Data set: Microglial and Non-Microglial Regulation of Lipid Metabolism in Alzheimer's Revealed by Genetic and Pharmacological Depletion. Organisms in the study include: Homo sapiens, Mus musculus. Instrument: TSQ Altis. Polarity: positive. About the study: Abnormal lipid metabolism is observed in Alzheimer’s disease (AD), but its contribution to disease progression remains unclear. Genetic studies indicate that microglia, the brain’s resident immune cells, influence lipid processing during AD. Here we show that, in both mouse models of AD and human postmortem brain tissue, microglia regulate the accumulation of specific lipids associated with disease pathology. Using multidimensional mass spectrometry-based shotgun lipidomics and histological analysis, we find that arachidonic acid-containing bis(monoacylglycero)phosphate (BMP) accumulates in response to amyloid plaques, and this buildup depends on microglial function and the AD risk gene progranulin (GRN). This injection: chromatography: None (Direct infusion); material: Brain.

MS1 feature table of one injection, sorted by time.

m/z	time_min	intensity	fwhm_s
943.7	0.96	8.8e5	290
576.4	0.96	7.3e5	5
806.6	0.96	6.1e5	245
701.5	0.96	5.3e5	250
661.4	0.96	5.1e5	256
576.0	0.96	5.0e5	8
940.3	0.96	4.9e5	3
966.5	0.96	4.6e5	246
884.7	0.96	4.1e5	5
883.6	0.96	4.0e5	264
579.3	0.96	3.9e5	4
801.1	0.96	3.8e5	3
882.9	0.96	3.8e5	246
665.4	0.96	3.7e5	265
973.3	0.96	3.7e5	245
933.7	0.96	3.6e5	248
580.7	0.96	3.6e5	4
745.0	0.96	3.5e5	245
870.7	0.96	3.5e5	247
836.4	0.97	7.9e5	252
753.6	0.97	7.3e5	251
752.4	0.97	5.7e5	247
898.3	0.97	5.5e5	3
807.5	0.97	5.2e5	245
617.5	0.97	5.1e5	251
914.9	0.97	4.8e5	7
674.2	0.97	4.2e5	269
633.8	0.97	4.2e5	250
961.8	0.97	4.1e5	248
632.5	0.97	4.1e5	258
623.9	0.97	3.8e5	4
616.6	0.97	3.7e5	247
831.4	0.97	3.7e5	243
642.7	0.97	3.7e5	245
699.5	0.97	3.6e5	244
924.6	0.97	3.5e5	249
509.2	0.98	1.5e6	40
844.4	0.98	7.9e5	4
846.7	0.98	5.9e5	246
679.0	0.98	5.8e5	244
839.5	0.98	5.8e5	21
803.3	0.98	5.6e5	253
843.5	0.98	4.8e5	260
618.7	0.98	4.7e5	10
633.0	0.98	4.7e5	244
691.7	0.98	4.6e5	250
880.1	0.98	4.6e5	251
515.2	0.98	4.4e5	36
890.9	0.98	4.2e5	247
640.0	0.98	4.1e5	243
546.3	0.98	4.0e5	7
827.8	0.98	3.9e5	251
730.1	0.98	3.9e5	248
668.0	0.98	3.8e5	244
888.5	0.98	3.6e5	246
940.7	0.98	3.6e5	245
953.9	0.98	3.6e5	5
866.8	0.98	3.5e5	9
533.8	0.98	3.4e5	5
636.0	0.99	6.1e5	245
928.9	0.99	4.7e5	247
544.2	0.99	4.5e5	24
655.3	0.99	4.4e5	264
603.6	0.99	4.0e5	257
763.1	0.99	3.8e5	245
886.5	0.99	3.7e5	244
561.2	1.00	8.0e5	5
505.2	1.00	7.6e5	34
758.2	1.00	5.9e5	248
968.6	1.00	5.6e5	252
559.2	1.00	5.3e5	5
573.5	1.00	5.2e5	4
967.6	1.00	5.2e5	256
506.9	1.00	5.1e5	3
519.2	1.00	5.0e5	20
706.6	1.00	4.7e5	260
638.9	1.00	4.5e5	245
910.7	1.00	4.2e5	248
971.3	1.00	4.2e5	245
516.4	1.00	4.1e5	6
748.0	1.00	4.0e5	7
560.2	1.00	3.9e5	15
643.6	1.00	3.8e5	248
604.0	1.00	3.6e5	248
874.3	1.00	3.6e5	255
861.5	1.00	3.5e5	251
705.2	1.00	4.6e5	256
732.1	1.00	4.3e5	248
804.0	1.00	4.0e5	247
731.1	1.00	3.9e5	246
602.8	1.00	3.7e5	246
743.8	1.00	3.6e5	246
786.5	5.11	7.3e5	6
881.4	5.19	3.7e5	18
663.1	5.30	5.0e5	12
613.3	5.42	3.8e5	7
710.5	5.42	3.7e5	7
619.5	5.44	4.2e5	5
913.6	5.47	4.1e5	4
603.2	5.47	4.0e5	38
623.2	5.51	4.6e5	10
773.6	5.51	3.7e5	10
635.0	5.52	4.4e5	14
844.6	5.68	4.2e5	4
674.6	5.70	3.7e5	10
833.5	5.70	3.5e5	12
928.7	5.72	3.5e5	29
663.4	5.78	4.9e5	11
650.3	5.83	6.1e5	6
647.2	5.90	3.5e5	91
632.4	5.91	5.4e5	4
619.4	5.94	4.5e5	7
778.5	5.94	3.5e5	55
635.2	5.95	6.0e5	27
666.2	5.99	4.2e5	11
667.3	5.99	4.0e5	8
809.6	6.01	3.8e5	5
754.4	6.02	4.3e5	20
604.3	6.02	4.2e5	9
822.4	6.02	4.0e5	17
603.5	6.02	3.8e5	12
829.5	6.05	4.0e5	13
730.4	6.06	3.6e5	40
670.4	6.09	5.9e5	4
921.5	6.09	4.4e5	7
722.8	6.09	4.1e5	5
850.6	6.13	4.5e5	14
616.2	6.21	5.3e5	3
663.7	6.22	3.8e5	13
998.5	6.23	3.5e5	5
754.4	6.29	4.5e5	22
748.3	6.29	4.4e5	3
931.8	6.31	9.4e5	3
601.3	6.33	4.4e5	10
777.5	6.35	4.6e5	37
780.7	6.38	7.5e5	5
710.3	6.38	3.7e5	28
613.2	6.41	5.1e5	28
613.4	6.43	3.5e5	11
876.6	6.45	3.8e5	4
873.6	6.45	3.6e5	8
806.5	6.49	5.1e5	58
644.1	6.49	3.8e5	9
927.7	6.49	3.6e5	6
928.7	6.49	3.5e5	15
645.3	6.50	4.1e5	55
772.7	6.53	5.3e5	6
679.6	6.53	4.2e5	9
801.9	6.57	3.6e5	7
757.3	6.58	4.3e5	7
754.6	6.65	4.3e5	14
691.5	6.65	3.6e5	6
747.9	6.66	3.7e5	14
780.5	6.70	8.0e5	32
915.4	6.71	3.9e5	8
679.6	6.78	4.7e5	8
631.2	6.81	3.9e5	6
835.5	6.86	7.2e5	5
613.4	6.87	5.8e5	4
747.4	6.94	4.3e5	15
